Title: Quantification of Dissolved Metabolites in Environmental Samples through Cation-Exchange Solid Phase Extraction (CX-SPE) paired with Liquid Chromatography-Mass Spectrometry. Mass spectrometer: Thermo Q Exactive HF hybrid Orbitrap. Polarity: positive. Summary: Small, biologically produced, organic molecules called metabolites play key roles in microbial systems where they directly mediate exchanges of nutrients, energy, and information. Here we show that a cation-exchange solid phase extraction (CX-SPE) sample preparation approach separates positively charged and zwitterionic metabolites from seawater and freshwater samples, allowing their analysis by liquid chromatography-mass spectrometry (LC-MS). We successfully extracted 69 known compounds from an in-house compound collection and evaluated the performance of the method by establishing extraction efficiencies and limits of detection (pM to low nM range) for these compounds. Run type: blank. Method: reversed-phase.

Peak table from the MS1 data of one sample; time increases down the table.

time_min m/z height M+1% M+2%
0.88 176.972 2.7e5 - -
0.88 149.940 1.2e5 - -
0.88 184.986 1.0e5 - -
0.89 295.006 4.1e5 - -
0.89 213.970 8.9e4 - -
0.89 102.971 5.4e5 - -
0.89 195.959 2.4e5 - -
0.89 102.055 2.0e5 - -
0.89 255.043 1.9e5 - -
0.89 120.981 1.9e5 - -
0.89 310.979 1.8e5 - -
0.89 271.990 1.7e5 - -
0.89 290.001 1.1e5 - -
0.89 110.009 8.5e4 - -
0.90 134.118 4.9e5 - -
0.90 120.056 3.7e5 - -
0.90 125.071 3.5e5 - -
0.90 143.118 2.7e5 - -
0.90 90.948 1.9e5 - -
0.90 180.087 1.9e5 - -
0.90 244.064 1.9e5 - -
0.90 246.116 1.9e5 - -
0.90 169.032 1.3e5 - -
0.90 165.046 1.3e5 - -
0.90 173.025 5.6e5 - -
0.90 125.079 5.3e5 - -
0.90 321.022 4.7e5 - -
0.90 219.047 4.7e5 - -
0.90 184.533 4.5e5 - -
0.90 175.528 3.9e5 - -
0.90 157.097 3.8e5 - -
0.90 127.087 3.2e5 - -
0.90 286.165 2.9e5 - -
0.90 298.006 2.5e5 - -
0.90 183.514 2.2e5 - -
0.90 97.084 2.2e5 - -
0.90 187.108 2.1e5 - -
0.90 300.181 2.1e5 - -
0.90 260.059 1.6e5 - -
0.90 112.051 1.4e5 - -
0.91 180.066 4.1e5 - -
0.91 263.095 3.7e5 - -
0.91 156.102 3.5e5 - -
0.91 170.081 3.1e5 - -
0.91 127.050 3.1e5 - -
0.91 168.066 2.9e5 - -
0.91 187.006 2.8e5 - -
0.91 203.074 2.7e5 - -
0.91 367.071 2.3e5 - -
0.91 256.027 2.3e5 - -
0.91 199.108 2.2e5 - -
0.91 212.092 2.0e5 - -
0.91 137.071 2.0e5 - -
0.91 109.065 1.6e5 - -
0.91 169.061 1.0e5 - -
0.91 246.134 9.4e4 - -
0.91 214.253 8.3e4 - -
0.91 299.001 5.8e5 - -
0.91 172.097 5.8e5 - -
0.91 219.105 5.1e5 - -
0.91 158.093 4.4e5 - -
0.91 164.071 4.2e5 - -
0.91 317.012 4.1e5 - -
0.91 274.111 3.9e5 - -
0.91 112.076 3.8e5 - -
0.91 431.058 3.7e5 - -
0.91 130.050 3.6e5 - -
0.91 440.974 2.9e5 - -
0.91 232.028 2.7e5 - -
0.91 102.128 2.6e5 - -
0.91 233.059 2.4e5 - -
0.91 159.113 2.4e5 - -
0.91 167.082 2.4e5 - -
0.91 206.048 2.2e5 - -
0.91 280.990 2.1e5 - -
0.91 210.076 1.8e5 - -
0.91 247.100 1.8e5 - -
0.91 184.097 1.8e5 - -
0.91 246.043 1.8e5 - -
0.91 289.056 1.8e5 - -
0.91 162.076 1.8e5 - -
0.91 182.045 1.7e5 - -
0.91 185.063 1.7e5 - -
0.91 244.154 1.6e5 - -
0.91 197.092 1.6e5 - -
0.91 196.061 1.6e5 - -
0.91 223.108 1.4e5 - -
0.91 170.092 1.4e5 - -
0.91 159.011 1.3e5 - -
0.91 245.981 1.3e5 - -
0.91 229.118 1.3e5 - -
0.91 186.076 1.3e5 - -
0.91 175.050 1.2e5 - -
0.91 448.073 1.2e5 - -
0.91 272.059 1.1e5 - -
0.91 314.160 1.1e5 - -
0.91 341.961 1.1e5 - -
0.91 242.103 1.0e5 - -
0.91 198.076 1.0e5 - -
0.91 266.102 9.0e4 - -
0.92 252.123 5.8e5 - -
0.92 184.990 5.8e5 - -
0.92 497.973 5.8e5 - -
0.92 165.066 5.4e5 - -
0.92 270.170 5.2e5 - -
0.92 641.983 5.2e5 - -
0.92 160.097 4.9e5 - -
0.92 176.092 4.5e5 - -
0.92 258.043 4.5e5 - -
0.92 156.138 4.2e5 - -
0.92 178.086 4.1e5 - -
0.92 425.009 3.8e5 - -
0.92 203.016 3.1e5 - -
0.92 198.113 3.0e5 - -
0.92 548.045 2.9e5 - -
0.92 172.133 2.9e5 - -
0.92 173.092 2.9e5 - -
0.92 240.033 2.6e5 - -
0.92 186.113 2.5e5 - -
0.92 282.134 2.5e5 - -
0.92 300.144 2.5e5 - -
0.92 185.092 2.4e5 - -
0.92 110.526 2.1e5 - -
0.92 274.165 2.1e5 - -
0.92 213.124 2.1e5 - -
0.92 200.103 2.0e5 - -
0.92 256.118 2.0e5 - -
0.92 226.107 2.0e5 - -
0.92 249.062 1.9e5 - -
0.92 313.007 1.9e5 - -
0.92 244.118 1.7e5 - -
0.92 157.134 1.7e5 - -
0.92 101.108 1.7e5 - -
0.92 306.040 1.6e5 - -
0.92 236.092 1.5e5 - -
0.92 235.108 1.4e5 - -
0.92 209.092 1.4e5 - -
0.92 206.081 1.3e5 - -
0.92 211.108 1.3e5 - -
0.92 446.991 1.2e5 - -
0.92 354.992 1.1e5 - -
0.92 199.071 9.8e4 - -
0.92 190.144 9.2e4 - -
0.92 184.061 9.0e4 - -
0.92 105.049 5.6e5 - -
0.92 484.068 3.3e5 - -
0.92 128.030 3.2e5 - -
0.92 380.026 2.7e5 - -
0.92 103.036 2.6e5 - -
0.92 397.025 2.6e5 - -
0.92 99.018 2.3e5 - -
0.92 239.139 2.1e5 - -
0.92 264.127 2.1e5 - -
0.92 283.132 1.9e5 - -
0.92 127.527 1.7e5 - -
0.92 362.016 1.6e5 - -
0.92 379.016 1.5e5 - -
0.92 147.055 1.4e5 - -
0.92 314.196 1.1e5 - -
0.92 241.089 1.0e5 - -
0.92 218.139 9.3e4 - -
0.93 122.033 4.5e5 - -
0.93 317.207 4.1e5 - -
0.93 242.139 3.5e5 - -
0.93 287.197 3.1e5 - -
0.93 112.040 3.0e5 - -
0.93 368.023 2.9e5 - -
0.93 283.058 2.9e5 - -
0.93 326.996 2.8e5 - -
0.93 131.039 2.7e5 - -
0.93 140.071 2.7e5 - -
0.93 98.024 2.5e5 - -
0.93 216.123 2.4e5 - -
0.93 139.538 2.4e5 - -
0.93 133.541 2.3e5 - -
0.93 108.081 1.8e5 - -
0.93 119.531 1.8e5 - -
0.93 160.108 1.7e5 - -
0.93 218.005 1.5e5 - -
0.93 142.547 1.4e5 - -
0.93 261.145 1.3e5 - -
0.93 260.150 9.8e4 - -
0.93 207.011 8.9e4 - -
0.93 152.057 4.4e5 - -
0.93 154.086 3.9e5 - -
0.93 179.017 3.0e5 - -
0.93 259.100 2.4e5 - -
0.93 220.043 2.4e5 - -
0.93 206.012 2.3e5 - -
0.93 243.059 1.9e5 - -
0.93 188.001 1.6e5 - -
0.93 253.118 1.6e5 - -
0.93 386.036 1.5e5 - -
0.93 197.027 1.3e5 - -
0.93 203.996 8.6e4 - -
0.94 238.144 3.5e5 - -
0.94 150.076 3.0e5 - -
0.94 97.040 2.0e5 - -
0.94 235.049 1.7e5 - -
0.94 133.086 1.6e5 - -
0.94 244.028 1.4e5 - -
0.94 128.071 4.3e5 - -
0.94 168.102 3.4e5 - -
0.94 111.044 2.2e5 - -
0.94 127.021 1.5e5 - -
0.94 172.059 1.5e5 - -
0.94 150.091 1.3e5 - -
0.94 216.159 1.2e5 - -
0.94 104.031 1.1e5 - -
0.95 158.081 4.3e5 - -
0.95 145.097 3.3e5 - -
0.95 162.091 1.6e5 - -
0.95 110.522 1.1e5 - -
0.95 111.056 3.1e5 - -
0.95 160.987 2.2e5 - -
0.95 197.129 2.1e5 - -
0.95 183.113 2.0e5 - -
0.95 149.953 1.3e5 - -
0.95 237.087 1.1e5 - -
0.95 142.976 1.1e5 - -
0.96 224.165 2.3e5 - -
0.96 153.077 2.2e5 - -
0.96 270.134 1.9e5 - -
0.96 236.985 1.2e5 - -
0.96 169.977 1.1e5 - -
0.96 272.059 1.1e5 - -
0.96 126.972 1.1e5 - -
0.96 213.969 9.8e4 - -
0.96 110.009 9.6e4 - -
0.96 179.082 9.1e4 - -
0.96 164.071 3.6e5 - -
0.96 173.020 2.1e5 - -
0.96 123.056 1.7e5 - -
0.96 182.025 1.7e5 - -
0.96 146.118 1.7e5 - -
0.96 161.512 1.7e5 - -
0.96 165.046 1.6e5 - -
0.96 170.517 1.5e5 - -
0.96 184.986 1.0e5 - -
0.96 260.059 8.5e4 - -
0.96 141.029 8.3e4 - -
0.97 260.095 4.7e5 14 -
0.97 122.019 4.1e5 - -
0.97 339.069 2.6e5 - -
0.97 172.956 2.3e5 - -
0.97 218.984 1.0e5 - -
0.97 260.151 8.9e4 - -
0.97 234.947 8.8e4 - -
0.97 112.018 8.4e4 - -
0.97 277.085 8.2e4 - -
0.97 218.975 4.8e5 - -
0.97 199.079 3.9e5 - -
0.97 298.201 3.6e5 17 -
0.97 184.003 3.6e5 - -
0.97 255.011 3.0e5 - -
0.97 128.019 2.9e5 - -
0.97 120.981 2.2e5 - -
0.97 195.959 2.0e5 - -
0.97 132.004 1.7e5 - -
0.97 378.043 1.6e5 - -
0.97 214.015 1.4e5 - -
0.97 237.031 1.0e5 - -
0.97 194.975 9.9e4 - -
0.97 145.000 8.9e4 - -
0.98 337.017 2.5e5 - -
0.98 162.007 1.6e5 - -
0.98 147.055 1.3e5 - -
0.98 237.124 1.2e5 - -
0.98 114.972 1.2e5 - -
0.98 110.522 1.1e5 - -
0.98 180.073 1.1e5 - -
0.98 184.540 1.0e5 - -
0.98 224.059 9.4e4 - -
0.98 298.042 8.6e4 - -
0.99 152.107 3.4e5 - -
0.99 148.039 2.1e5 - -
0.99 255.944 2.0e5 - -
0.99 175.079 1.9e5 - -
0.99 129.979 1.8e5 - -
0.99 218.012 1.3e5 - -
0.99 171.006 1.2e5 - -
0.99 100.025 1.1e5 - -
0.99 316.053 1.1e5 - -
0.99 273.127 1.0e5 - -
0.99 338.012 9.6e4 - -
0.99 296.971 8.7e4 - -
0.99 174.953 8.5e4 - -
0.99 179.064 8.3e4 - -
0.99 136.051 5.6e5 - -
0.99 116.002 4.5e5 - -
0.99 169.097 3.1e5 - -
0.99 350.012 1.7e5 - -
0.99 260.001 1.2e5 - -
0.99 391.039 1.1e5 - -
0.99 186.124 1.0e5 - -
0.99 195.968 9.5e4 - -
0.99 99.014 9.5e4 - -
0.99 232.928 9.3e4 - -
0.99 149.940 9.1e4 - -
1.00 150.014 4.4e5 - -
1.00 153.066 3.0e5 - -
1.00 141.102 2.6e5 - -
1.00 201.124 1.7e5 - -
1.00 173.063 1.6e5 - -
1.00 110.522 1.4e5 - -
1.00 113.071 1.3e5 - -
1.00 167.963 1.0e5 - -
1.00 148.522 8.6e4 - -
1.00 123.081 3.5e5 - -
1.00 258.134 2.8e5 - -
1.00 338.996 1.7e5 - -
1.00 380.023 1.2e5 - -
1.00 213.925 8.6e4 - -
1.00 358.939 8.4e4 - -
1.00 165.055 8.3e4 - -
1.01 186.058 3.8e5 - -
1.01 122.060 3.2e5 - -
1.01 266.139 3.0e5 - -
1.01 334.978 2.1e5 - -
1.01 121.086 1.7e5 - -
1.01 234.113 1.2e5 - -
1.01 361.997 1.0e5 - -
1.01 195.077 8.6e4 - -
1.01 288.144 8.2e4 - -
1.01 101.071 5.7e5 - -
1.01 142.086 5.6e5 - -
1.01 396.969 2.7e5 - -
1.01 254.175 2.2e5 - -
1.01 212.165 1.5e5 - -
1.01 516.990 1.2e5 - -
1.01 181.097 9.5e4 - -
1.01 150.055 8.8e4 - -
1.02 327.980 4.2e5 - -
1.02 307.023 4.0e5 - -
1.02 120.056 2.5e5 - -
1.02 332.002 2.4e5 - -
1.02 342.945 1.8e5 - -
1.02 146.027 1.2e5 - -
1.02 174.055 1.2e5 - -
1.02 504.987 1.0e5 - -
1.02 290.980 9.0e4 - -
1.02 253.155 8.5e4 - -
1.02 217.089 5.7e5 - -
1.02 329.018 4.0e5 - -
1.02 156.077 2.9e5 - -
1.02 444.003 2.7e5 - -
1.02 325.034 2.2e5 - -
1.02 179.082 2.0e5 - -
1.02 485.017 2.0e5 - -
1.02 469.980 2.0e5 - -
1.02 505.951 1.9e5 - -
1.02 312.181 1.8e5 - -
1.02 461.030 1.7e5 - -
1.02 355.018 1.3e5 - -
1.02 647.973 1.2e5 - -
1.02 702.988 1.2e5 - -
1.02 400.038 1.1e5 - -
1.02 200.092 1.1e5 - -
1.02 297.947 9.9e4 - -
1.02 240.948 9.5e4 - -
1.02 188.067 9.4e4 - -
1.02 348.964 8.7e4 - -
1.03 542.022 4.1e5 - -
1.03 380.000 3.4e5 - -
1.03 477.979 2.7e5 - -
1.03 188.071 2.2e5 - -
1.03 306.002 2.1e5 - -
1.03 246.965 2.0e5 - -
1.03 501.980 1.7e5 - -
1.03 244.028 1.6e5 - -
1.03 336.978 1.3e5 - -
1.03 694.961 1.3e5 - -
1.03 142.061 1.3e5 - -
1.03 459.968 1.2e5 - -
1.03 498.933 1.1e5 - -
1.03 261.145 8.4e4 - -
1.03 516.967 5.2e5 23 -
1.03 313.991 4.4e5 - -
1.03 324.997 3.4e5 - -
1.03 171.113 2.7e5 - -
1.03 220.097 2.2e5 - -
1.03 165.030 2.1e5 - -
1.03 355.976 2.0e5 - -
1.03 483.968 1.9e5 - -
1.03 224.983 1.8e5 - -
1.03 383.971 1.4e5 - -
1.03 241.089 1.1e5 - -
1.03 539.960 1.1e5 - -
1.03 294.980 1.1e5 - -
1.03 880.982 1.0e5 - -
1.03 898.009 9.1e4 - -
1.03 574.962 8.5e4 - -
1.04 238.074 4.6e5 - -
1.04 250.108 3.6e5 - -
1.04 281.974 3.6e5 - -
1.04 140.107 3.4e5 - -
1.04 302.488 2.6e5 - -
1.04 197.063 2.2e5 - -
1.04 348.050 2.0e5 - -
1.04 172.108 1.6e5 - -
